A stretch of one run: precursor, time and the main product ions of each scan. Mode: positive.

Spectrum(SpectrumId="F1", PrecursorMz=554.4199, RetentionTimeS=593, peakList={131.003: 4, 149.015: 3, 207.135: 5, 223.050: 4, 244.153: 13, 321.211: 5, 339.223: 21, 340.226: 5, 357.233: 10, 376.276: 100, 376.776: 50, 377.279: 9, 395.246: 4, 554.421: 21})

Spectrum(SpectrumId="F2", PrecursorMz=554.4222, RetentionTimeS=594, peakList={149.014: 2, 207.137: 3, 223.049: 5, 244.154: 16, 321.208: 5, 339.223: 27, 340.226: 4, 357.233: 12, 376.276: 100, 376.777: 43, 377.279: 11, 377.779: 2, 395.247: 2, 554.423: 20})

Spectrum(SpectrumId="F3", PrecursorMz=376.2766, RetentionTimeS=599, peakList={121.101: 8, 135.117: 7, 207.135: 6, 247.243: 10, 265.255: 38, 266.261: 7, 283.267: 9, 339.223: 23, 339.289: 25, 340.296: 8, 357.232: 11, 357.303: 23, 358.303: 6, 376.276: 100})

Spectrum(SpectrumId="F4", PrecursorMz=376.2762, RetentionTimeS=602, peakList={135.118: 5, 167.024: 6, 223.049: 7, 247.248: 6, 265.254: 23, 266.261: 7, 321.215: 5, 339.221: 18, 339.291: 12, 340.232: 5, 357.235: 9, 357.302: 15, 358.306: 8, 376.275: 100})

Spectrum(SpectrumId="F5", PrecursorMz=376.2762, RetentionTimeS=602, peakList={135.118: 4, 244.151: 4, 247.245: 8, 265.255: 22, 266.253: 4, 283.265: 6, 321.215: 7, 339.221: 21, 339.291: 9, 340.222: 4, 357.231: 6, 357.300: 18, 358.308: 7, 376.275: 100})

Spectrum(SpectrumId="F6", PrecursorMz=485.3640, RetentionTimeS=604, peakList={86.097: 1, 132.102: 1, 155.012: 1, 162.019: 2, 174.073: 1, 177.086: 1, 183.048: 1, 211.202: 1, 313.290: 1, 453.371: 2, 482.413: 1, 482.531: 1, 483.383: 39, 485.361: 100})

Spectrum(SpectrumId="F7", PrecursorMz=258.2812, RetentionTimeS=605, peakList={85.100: 8, 95.083: 10, 99.116: 8, 100.991: 5, 131.004: 23, 149.014: 17, 167.028: 8, 169.024: 6, 198.127: 12, 207.137: 45, 208.007: 5, 211.098: 5, 247.246: 9, 258.281: 100})

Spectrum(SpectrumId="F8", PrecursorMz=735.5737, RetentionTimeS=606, peakList={125.000: 5, 184.075: 100, 185.078: 7, 379.283: 21, 380.286: 5, 732.556: 14, 733.558: 9, 735.571: 6})

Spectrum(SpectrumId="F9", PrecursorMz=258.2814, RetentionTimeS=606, peakList={85.097: 3, 86.107: 5, 100.991: 5, 131.001: 4, 136.920: 4, 149.009: 6, 150.139: 4, 167.024: 4, 174.083: 6, 186.088: 3, 207.128: 7, 211.131: 5, 258.279: 100})

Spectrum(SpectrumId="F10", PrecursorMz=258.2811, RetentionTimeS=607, peakList={81.068: 5, 86.109: 8, 126.080: 4, 167.023: 4, 175.095: 8, 247.247: 4, 258.282: 100})

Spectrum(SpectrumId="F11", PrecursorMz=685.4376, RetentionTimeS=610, peakList={115.076: 4, 184.071: 6, 217.135: 4, 313.277: 3, 367.188: 3, 485.007: 3, 665.454: 3, 666.447: 3, 681.526: 3, 682.525: 4, 683.416: 3, 683.458: 3, 683.558: 8, 685.440: 100})

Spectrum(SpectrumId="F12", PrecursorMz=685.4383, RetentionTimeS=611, peakList={133.101: 3, 189.163: 3, 191.180: 3, 251.200: 3, 405.183: 3, 408.850: 3, 497.289: 3, 608.408: 3, 665.469: 3, 666.552: 3, 682.554: 8, 683.489: 6, 683.556: 9, 685.438: 100})

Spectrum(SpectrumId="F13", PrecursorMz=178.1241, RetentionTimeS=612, peakList={91.054: 17, 119.047: 5, 149.012: 5, 149.109: 9, 153.979: 6, 178.127: 100})

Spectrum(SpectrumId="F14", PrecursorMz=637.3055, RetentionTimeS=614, peakList={147.119: 2, 175.018: 3, 239.051: 2, 337.026: 13, 338.029: 3, 393.092: 10, 469.120: 2, 525.181: 10, 526.189: 3, 581.243: 37, 582.247: 12, 583.244: 2, 635.502: 3, 637.306: 100})

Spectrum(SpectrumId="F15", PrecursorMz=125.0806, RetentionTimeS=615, peakList={84.955: 37, 96.045: 43, 115.962: 100})

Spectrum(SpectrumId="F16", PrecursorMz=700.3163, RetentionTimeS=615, peakList={86.097: 2, 125.001: 5, 184.075: 97, 337.273: 3, 364.268: 3, 581.235: 3, 659.289: 100, 660.292: 34, 661.293: 11, 677.298: 5, 678.309: 2})

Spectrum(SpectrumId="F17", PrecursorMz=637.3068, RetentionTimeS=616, peakList={147.118: 10, 163.015: 5, 295.114: 5, 328.236: 7, 330.257: 5, 337.025: 35, 393.088: 26, 525.181: 27, 526.194: 8, 581.189: 6, 581.244: 84, 582.248: 25, 635.501: 10, 637.308: 100})

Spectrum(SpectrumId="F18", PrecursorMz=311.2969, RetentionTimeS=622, peakList={81.072: 12, 97.099: 13, 111.082: 30, 126.137: 15, 135.115: 11, 137.133: 11, 149.130: 19, 177.165: 20, 247.247: 30, 265.254: 53, 266.258: 27, 267.270: 9, 270.284: 13, 311.296: 100})

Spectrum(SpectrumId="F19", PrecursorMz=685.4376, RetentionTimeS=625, peakList={184.076: 2, 217.122: 2, 383.265: 2, 444.034: 2, 485.659: 2, 664.452: 2, 681.556: 2, 682.440: 2, 682.541: 4, 683.433: 3, 683.469: 3, 683.528: 3, 683.567: 5, 685.437: 100})

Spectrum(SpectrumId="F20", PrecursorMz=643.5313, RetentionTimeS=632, peakList={133.104: 3, 252.278: 4, 264.267: 5, 266.296: 4, 282.289: 5, 339.293: 10, 579.597: 3, 640.448: 7, 640.500: 9, 641.318: 5, 641.411: 4, 641.468: 10, 641.916: 5, 643.528: 100})

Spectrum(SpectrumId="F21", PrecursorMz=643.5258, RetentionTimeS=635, peakList={83.084: 4, 111.118: 3, 264.279: 3, 286.314: 6, 339.291: 5, 494.871: 4, 524.221: 3, 584.442: 3, 604.166: 3, 640.487: 7, 640.541: 4, 641.425: 8, 641.479: 15, 643.527: 100})

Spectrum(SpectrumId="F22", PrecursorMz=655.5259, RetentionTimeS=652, peakList={189.130: 5, 223.102: 3, 245.220: 3, 275.161: 5, 275.199: 4, 372.260: 4, 411.349: 4, 571.495: 4, 617.545: 5, 619.401: 4, 652.438: 4, 653.390: 5, 653.514: 13, 655.528: 100})

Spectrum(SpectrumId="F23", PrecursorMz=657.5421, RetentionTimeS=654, peakList={233.165: 3, 267.165: 3, 279.242: 4, 346.257: 5, 401.161: 3, 443.275: 4, 495.263: 5, 496.490: 3, 623.440: 3, 654.477: 4, 654.525: 4, 655.449: 8, 655.528: 100, 657.542: 89})

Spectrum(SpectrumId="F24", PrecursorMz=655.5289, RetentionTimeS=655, peakList={117.072: 2, 143.118: 2, 171.107: 2, 181.159: 2, 210.197: 2, 331.313: 2, 345.212: 2, 358.296: 3, 479.404: 2, 542.457: 2, 617.551: 7, 652.500: 4, 653.512: 8, 655.530: 100})

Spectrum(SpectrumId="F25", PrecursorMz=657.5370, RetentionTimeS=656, peakList={81.074: 2, 95.077: 2, 309.290: 2, 322.753: 2, 346.251: 2, 365.119: 2, 421.396: 2, 439.213: 2, 533.249: 2, 654.513: 7, 655.403: 3, 655.530: 80, 655.985: 2, 657.541: 100})

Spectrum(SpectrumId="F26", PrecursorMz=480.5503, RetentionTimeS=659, peakList={86.094: 2, 111.044: 4, 139.114: 2, 149.131: 3, 217.129: 2, 229.273: 2, 239.179: 2, 284.335: 3, 299.275: 3, 302.905: 2, 351.065: 2, 462.400: 2, 478.339: 2, 480.553: 100})

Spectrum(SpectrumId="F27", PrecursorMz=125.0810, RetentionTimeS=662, peakList={78.033: 82, 80.011: 82, 83.060: 100, 110.079: 91, 115.962: 55})

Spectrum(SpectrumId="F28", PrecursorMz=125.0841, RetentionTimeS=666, peakList={83.065: 65, 84.054: 52, 115.966: 100, 116.972: 88})

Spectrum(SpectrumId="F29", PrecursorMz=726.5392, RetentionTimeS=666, peakList={124.999: 4, 146.982: 4, 184.076: 72, 361.277: 5, 363.292: 3, 364.265: 3, 552.544: 4, 585.526: 9, 587.546: 4, 685.437: 100, 686.443: 45, 687.446: 7, 724.526: 9, 726.547: 19})

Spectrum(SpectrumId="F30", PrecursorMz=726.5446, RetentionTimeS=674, peakList={125.001: 5, 146.982: 8, 184.075: 72, 361.275: 11, 363.291: 13, 364.260: 6, 552.540: 5, 585.528: 9, 663.457: 5, 685.436: 100, 686.440: 43, 687.445: 7, 724.526: 12, 726.543: 21})

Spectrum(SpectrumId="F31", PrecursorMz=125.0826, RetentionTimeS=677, peakList={84.081: 21, 125.080: 100})

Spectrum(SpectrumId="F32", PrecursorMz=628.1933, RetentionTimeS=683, peakList={223.065: 100, 225.046: 32, 285.009: 48, 299.062: 33, 355.076: 90, 356.072: 48, 359.027: 36, 361.026: 30, 371.100: 97, 372.110: 45, 373.082: 24, 429.102: 22, 445.121: 36, 625.437: 22})

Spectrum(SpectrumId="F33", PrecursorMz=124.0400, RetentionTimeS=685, peakList={119.878: 5, 124.041: 100})

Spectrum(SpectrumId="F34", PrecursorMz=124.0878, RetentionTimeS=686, peakList={116.976: 2, 124.088: 100})

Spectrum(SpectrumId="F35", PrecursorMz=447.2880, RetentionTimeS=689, peakList={126.095: 5, 135.080: 7, 165.091: 7, 167.102: 5, 181.088: 6, 184.070: 6, 187.037: 19, 205.123: 9, 352.755: 6, 359.242: 5, 374.320: 5, 429.369: 7, 445.278: 6, 447.290: 100})

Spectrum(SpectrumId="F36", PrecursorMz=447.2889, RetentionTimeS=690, peakList={101.069: 11, 123.085: 13, 134.105: 11, 183.035: 16, 187.041: 87, 215.042: 11, 220.210: 12, 233.163: 20, 303.158: 11, 327.051: 13, 426.331: 12, 433.300: 12, 445.384: 18, 447.290: 100})

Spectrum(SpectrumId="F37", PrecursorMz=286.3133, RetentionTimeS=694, peakList={98.094: 3, 226.068: 3, 230.098: 4, 284.242: 3, 284.298: 41, 286.316: 100})

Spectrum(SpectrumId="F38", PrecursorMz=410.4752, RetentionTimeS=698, peakList={79.050: 3, 86.098: 6, 109.100: 4, 147.119: 3, 180.955: 4, 181.029: 6, 184.075: 9, 203.023: 5, 241.047: 5, 254.062: 5, 260.037: 7, 339.178: 3, 396.297: 4, 410.474: 100})

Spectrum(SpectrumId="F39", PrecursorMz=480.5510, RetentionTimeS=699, peakList={121.100: 2, 126.851: 1, 187.112: 2, 196.104: 2, 198.113: 2, 212.238: 2, 243.070: 1, 267.845: 2, 309.175: 1, 357.148: 2, 420.656: 2, 431.151: 2, 462.300: 2, 480.553: 100})

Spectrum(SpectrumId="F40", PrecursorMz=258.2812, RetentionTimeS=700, peakList={191.986: 13, 223.885: 10, 239.158: 11, 258.281: 100})

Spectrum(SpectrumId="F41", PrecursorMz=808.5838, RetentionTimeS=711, peakList={86.095: 3, 125.001: 4, 146.984: 13, 184.075: 100, 185.077: 6, 601.519: 2, 623.499: 8, 624.507: 3, 625.512: 3, 747.497: 6, 748.497: 3, 749.527: 3, 806.569: 24, 808.584: 25})

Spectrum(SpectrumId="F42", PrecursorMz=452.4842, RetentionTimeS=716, peakList={78.034: 1, 200.207: 3, 202.218: 1, 212.134: 1, 228.236: 5, 256.269: 3, 258.276: 1, 284.300: 1, 310.310: 1, 312.332: 1, 436.481: 2, 450.369: 1, 450.429: 1, 452.484: 100})

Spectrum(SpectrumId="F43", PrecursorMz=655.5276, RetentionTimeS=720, peakList={133.101: 1, 135.044: 1, 237.154: 1, 247.168: 1, 251.206: 1, 263.227: 1, 346.247: 2, 420.391: 1, 589.520: 1, 617.552: 1, 619.563: 1, 652.546: 1, 653.505: 7, 655.529: 100})

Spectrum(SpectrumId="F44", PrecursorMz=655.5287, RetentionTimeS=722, peakList={123.040: 1, 137.137: 1, 275.163: 2, 303.194: 1, 309.279: 1, 345.238: 1, 346.248: 2, 571.508: 2, 572.519: 1, 617.551: 5, 618.561: 1, 652.452: 1, 653.503: 5, 655.528: 100})

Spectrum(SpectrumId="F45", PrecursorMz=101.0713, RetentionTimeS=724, peakList={89.001: 8, 101.071: 100})

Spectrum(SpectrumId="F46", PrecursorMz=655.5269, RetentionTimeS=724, peakList={174.060: 2, 233.148: 1, 289.181: 1, 309.281: 2, 346.255: 1, 617.472: 1, 617.547: 5, 618.558: 3, 635.557: 1, 652.475: 2, 652.509: 1, 653.417: 1, 653.509: 6, 655.528: 100})

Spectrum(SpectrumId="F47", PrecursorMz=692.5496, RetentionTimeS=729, peakList={108.087: 8, 117.093: 10, 157.125: 6, 166.129: 6, 175.134: 14, 184.076: 100, 195.152: 9, 233.179: 7, 551.505: 24, 552.524: 9, 621.415: 9, 689.455: 6, 689.562: 32, 690.567: 17})

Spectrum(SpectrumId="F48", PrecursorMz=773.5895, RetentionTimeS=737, peakList={124.999: 7, 184.075: 100, 185.078: 12, 307.300: 2, 385.274: 10, 628.538: 8, 629.544: 4, 630.559: 2, 769.591: 17, 770.592: 13, 771.602: 3, 773.587: 9})

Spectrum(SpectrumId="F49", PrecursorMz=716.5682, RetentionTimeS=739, peakList={125.001: 4, 184.076: 100, 252.271: 14, 264.272: 71, 265.273: 11, 282.282: 9, 506.495: 3, 518.495: 16, 536.509: 21, 537.509: 7, 577.522: 25, 578.523: 13, 698.557: 24, 699.562: 11})

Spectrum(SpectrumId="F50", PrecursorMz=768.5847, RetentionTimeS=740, peakList={125.001: 3, 184.075: 100, 185.078: 6, 341.308: 4, 627.535: 17, 628.539: 6, 629.541: 2, 768.589: 36})

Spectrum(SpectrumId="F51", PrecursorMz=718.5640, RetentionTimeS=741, peakList={184.075: 100, 185.079: 5, 252.272: 5, 264.271: 26, 265.271: 5, 282.282: 5, 518.493: 6, 536.504: 9, 577.523: 32, 578.522: 19, 579.527: 4, 698.555: 15, 699.559: 8, 718.572: 30})

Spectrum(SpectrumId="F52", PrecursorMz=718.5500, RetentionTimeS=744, peakList={125.000: 3, 184.075: 100, 185.076: 6, 252.271: 4, 264.272: 16, 265.273: 2, 282.282: 3, 519.498: 4, 536.502: 8, 577.518: 42, 578.521: 16, 698.558: 11, 699.559: 6, 716.561: 3})

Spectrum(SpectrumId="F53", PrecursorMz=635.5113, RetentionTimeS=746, peakList={81.069: 38, 279.231: 32, 328.241: 45, 330.257: 43, 525.470: 35, 543.476: 42, 544.468: 27, 571.519: 42, 617.508: 48, 617.549: 59, 632.477: 31, 632.537: 65, 633.500: 83, 633.544: 100})

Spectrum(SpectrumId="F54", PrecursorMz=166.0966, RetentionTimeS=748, peakList={83.065: 21, 84.066: 6, 121.080: 12, 124.086: 49, 125.083: 7, 139.085: 9, 148.092: 5, 149.074: 9, 150.070: 20, 166.098: 100})

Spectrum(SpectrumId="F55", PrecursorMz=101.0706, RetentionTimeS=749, peakList={100.075: 19, 101.070: 100})

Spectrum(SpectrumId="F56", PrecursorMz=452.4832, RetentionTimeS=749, peakList={97.104: 2, 123.118: 2, 198.218: 2, 206.776: 4, 228.240: 5, 235.137: 2, 239.235: 3, 254.287: 3, 256.260: 4, 315.151: 2, 394.138: 2, 429.304: 2, 450.276: 2, 452.484: 100})

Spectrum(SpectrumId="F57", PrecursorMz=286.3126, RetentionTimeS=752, peakList={233.899: 4, 239.880: 5, 244.047: 3, 261.898: 12, 279.910: 8, 286.314: 100})

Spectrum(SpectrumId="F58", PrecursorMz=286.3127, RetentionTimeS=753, peakList={85.101: 15, 125.131: 7, 131.989: 5, 181.082: 5, 186.062: 3, 243.882: 7, 246.159: 6, 247.155: 6, 269.304: 5, 281.910: 9, 286.313: 100})

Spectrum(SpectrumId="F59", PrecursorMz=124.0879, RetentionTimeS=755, peakList={83.060: 3, 124.088: 100})

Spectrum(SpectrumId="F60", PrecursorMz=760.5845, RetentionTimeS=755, peakList={125.001: 3, 184.075: 100, 185.079: 6, 603.537: 2, 758.567: 7, 760.585: 36})

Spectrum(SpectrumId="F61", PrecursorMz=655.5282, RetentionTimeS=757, peakList={134.034: 1, 174.058: 2, 179.109: 1, 295.258: 2, 309.276: 1, 312.270: 2, 346.248: 2, 417.379: 1, 527.089: 1, 589.477: 1, 617.554: 3, 652.495: 1, 653.511: 7, 655.529: 100})

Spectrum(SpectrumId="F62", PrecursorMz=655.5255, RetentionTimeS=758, peakList={125.099: 1, 134.027: 2, 174.058: 3, 203.018: 1, 217.198: 1, 416.287: 1, 429.377: 2, 573.531: 1, 617.552: 4, 634.993: 1, 635.545: 1, 652.534: 2, 653.510: 7, 655.525: 100})

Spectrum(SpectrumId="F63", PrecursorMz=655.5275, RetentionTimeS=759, peakList={149.098: 2, 201.163: 2, 225.155: 1, 349.268: 2, 571.519: 2, 572.508: 2, 573.520: 2, 617.547: 2, 618.552: 2, 634.628: 2, 635.981: 2, 652.501: 2, 653.510: 7, 655.527: 100})

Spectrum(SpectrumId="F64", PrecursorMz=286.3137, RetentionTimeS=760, peakList={207.087: 7, 269.131: 5, 281.909: 9, 282.187: 9, 284.289: 5, 286.313: 100})

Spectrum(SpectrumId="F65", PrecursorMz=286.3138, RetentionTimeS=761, peakList={85.101: 6, 202.867: 6, 206.993: 5, 233.094: 6, 284.307: 11, 286.313: 100})

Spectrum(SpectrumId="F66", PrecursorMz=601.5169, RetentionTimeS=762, peakList={93.070: 4, 95.085: 5, 101.870: 5, 121.103: 10, 135.115: 6, 215.185: 4, 266.256: 3, 295.070: 4, 307.274: 4, 489.400: 4, 499.800: 4, 530.582: 4, 598.541: 8, 601.521: 100})

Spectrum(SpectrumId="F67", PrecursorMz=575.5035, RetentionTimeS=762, peakList={81.070: 7, 83.086: 6, 85.103: 5, 95.084: 15, 107.085: 4, 109.100: 7, 111.114: 4, 139.154: 4, 181.171: 3, 554.518: 3, 572.413: 4, 572.511: 9, 573.523: 13, 575.503: 100})

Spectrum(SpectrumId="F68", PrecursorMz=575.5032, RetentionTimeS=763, peakList={81.071: 4, 82.072: 4, 95.086: 7, 105.069: 4, 109.100: 3, 121.101: 4, 135.118: 4, 148.116: 4, 177.141: 3, 559.473: 3, 572.523: 3, 573.486: 5, 573.521: 5, 575.504: 100})

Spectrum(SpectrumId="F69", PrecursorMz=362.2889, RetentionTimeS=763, peakList={106.066: 100, 107.061: 7, 145.019: 8, 171.037: 9, 221.226: 5, 241.114: 10, 330.204: 7, 339.210: 11, 360.192: 6})

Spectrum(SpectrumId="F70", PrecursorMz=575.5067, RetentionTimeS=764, peakList={95.087: 8, 109.101: 6, 111.117: 5, 123.117: 4, 137.138: 5, 147.115: 5, 175.158: 7, 237.227: 4, 239.236: 4, 529.512: 4, 554.521: 4, 573.394: 4, 573.467: 7, 575.505: 100})

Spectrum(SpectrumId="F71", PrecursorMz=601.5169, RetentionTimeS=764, peakList={81.068: 11, 83.085: 6, 85.100: 5, 94.070: 5, 95.087: 8, 118.075: 6, 121.097: 13, 135.114: 12, 175.150: 9, 271.231: 6, 482.216: 6, 585.493: 8, 586.519: 5, 601.519: 100})

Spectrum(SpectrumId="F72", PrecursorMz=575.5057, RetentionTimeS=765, peakList={81.069: 4, 83.085: 3, 95.086: 5, 109.101: 8, 121.105: 3, 263.243: 4, 527.491: 3, 532.514: 3, 559.464: 3, 572.524: 6, 573.397: 3, 573.469: 3, 573.508: 6, 575.506: 100})

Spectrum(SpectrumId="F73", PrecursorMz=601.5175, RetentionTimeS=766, peakList={81.069: 8, 83.085: 10, 97.102: 4, 135.117: 7, 153.107: 8, 177.166: 6, 183.118: 5, 219.140: 4, 247.246: 4, 248.254: 4, 265.250: 6, 477.392: 4, 494.571: 5, 601.519: 100})

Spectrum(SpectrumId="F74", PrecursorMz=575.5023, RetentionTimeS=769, peakList={83.085: 9, 93.069: 8, 264.270: 10, 265.252: 13, 265.277: 8, 282.281: 26, 283.285: 5, 300.290: 10, 536.500: 6, 554.517: 30, 555.520: 11, 572.524: 47, 573.531: 33, 575.504: 100})

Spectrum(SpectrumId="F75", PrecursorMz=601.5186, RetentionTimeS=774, peakList={79.052: 3, 95.084: 3, 97.102: 5, 111.119: 2, 121.103: 2, 123.115: 2, 137.134: 3, 161.137: 2, 189.167: 2, 263.239: 3, 265.256: 4, 266.261: 3, 559.562: 2, 601.520: 100})

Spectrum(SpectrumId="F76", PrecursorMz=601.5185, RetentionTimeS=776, peakList={81.070: 2, 83.084: 1, 95.086: 6, 97.101: 2, 109.100: 3, 123.116: 3, 133.105: 1, 153.093: 1, 163.145: 1, 247.246: 3, 263.238: 3, 264.239: 1, 598.552: 2, 601.520: 100})

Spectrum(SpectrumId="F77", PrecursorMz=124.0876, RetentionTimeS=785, peakList={107.060: 5, 124.088: 100})

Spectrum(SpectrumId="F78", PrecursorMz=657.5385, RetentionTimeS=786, peakList={189.055: 4, 203.180: 4, 229.196: 4, 280.271: 4, 308.271: 5, 309.267: 4, 340.299: 4, 395.293: 9, 541.384: 5, 541.430: 3, 637.512: 7, 654.520: 5, 655.527: 90, 657.545: 100})

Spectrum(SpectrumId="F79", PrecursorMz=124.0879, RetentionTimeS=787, peakList={80.048: 6, 124.087: 100})

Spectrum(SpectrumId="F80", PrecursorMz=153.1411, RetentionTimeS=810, peakList={111.089: 6, 135.067: 4, 153.142: 100})

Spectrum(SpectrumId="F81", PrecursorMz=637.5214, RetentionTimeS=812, peakList={97.101: 4, 111.077: 4, 254.194: 5, 263.238: 7, 330.253: 52, 331.262: 11, 463.408: 5, 545.483: 6, 617.560: 4, 622.524: 5, 634.423: 4, 634.498: 6, 635.515: 13, 637.518: 100})

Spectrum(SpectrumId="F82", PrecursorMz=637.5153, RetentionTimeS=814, peakList={198.124: 3, 273.192: 4, 307.265: 4, 330.255: 31, 331.268: 7, 332.261: 3, 500.467: 3, 501.512: 3, 529.506: 3, 634.429: 3, 634.506: 5, 634.533: 4, 635.515: 15, 637.514: 100})

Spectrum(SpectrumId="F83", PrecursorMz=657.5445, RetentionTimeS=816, peakList={254.283: 6, 265.267: 7, 282.281: 9, 300.295: 6, 307.269: 6, 338.316: 4, 363.343: 5, 620.602: 5, 622.634: 5, 638.609: 19, 639.630: 7, 654.523: 9, 655.524: 47, 657.547: 100})

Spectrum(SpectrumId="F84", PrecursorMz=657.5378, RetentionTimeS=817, peakList={264.274: 5, 265.265: 4, 282.281: 13, 383.145: 4, 392.357: 4, 419.363: 4, 620.597: 6, 638.609: 12, 639.626: 5, 640.381: 4, 654.515: 7, 655.444: 5, 655.530: 58, 657.542: 100})

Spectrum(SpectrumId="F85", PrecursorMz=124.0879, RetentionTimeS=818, peakList={123.094: 13, 123.966: 3, 124.041: 26, 124.088: 100})

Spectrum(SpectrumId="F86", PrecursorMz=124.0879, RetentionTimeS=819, peakList={84.045: 3, 124.089: 100})

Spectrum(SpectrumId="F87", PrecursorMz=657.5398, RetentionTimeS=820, peakList={119.086: 3, 254.286: 5, 282.282: 18, 310.310: 3, 338.868: 3, 382.343: 3, 500.347: 4, 573.532: 3, 620.586: 4, 638.608: 9, 654.515: 3, 655.471: 8, 655.530: 37, 657.544: 100})

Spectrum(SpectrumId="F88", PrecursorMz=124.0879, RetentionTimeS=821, peakList={106.904: 2, 124.088: 100})

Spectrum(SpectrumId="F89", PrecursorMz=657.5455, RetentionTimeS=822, peakList={129.071: 3, 255.282: 3, 264.270: 11, 279.235: 4, 282.281: 7, 338.163: 3, 579.028: 7, 611.291: 5, 638.607: 10, 649.250: 4, 654.507: 7, 654.774: 4, 655.526: 49, 657.545: 100})

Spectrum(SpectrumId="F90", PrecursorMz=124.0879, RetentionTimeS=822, peakList={83.060: 5, 124.088: 100})

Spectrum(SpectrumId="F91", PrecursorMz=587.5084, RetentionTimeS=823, peakList={121.103: 70, 161.129: 54, 247.244: 80, 253.155: 71, 281.244: 51, 321.273: 56, 403.352: 100, 418.262: 61, 445.411: 68, 461.822: 51, 530.371: 63, 569.503: 78, 585.432: 66, 585.466: 59})

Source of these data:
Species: Mus musculus
MS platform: maXis
Preparation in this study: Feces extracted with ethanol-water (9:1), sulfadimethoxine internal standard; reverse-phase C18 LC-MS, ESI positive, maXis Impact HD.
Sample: material: feces; genotype: Cd8a knockout; antibiotics: none; extract: ethanol-water (9:1); treatment: high-fat diet; strain: C57Bl/6; method: reverse phase C18, ESI positive, maXis Impact HD; time: 11 months; health: obese, CD8KO
Dataset: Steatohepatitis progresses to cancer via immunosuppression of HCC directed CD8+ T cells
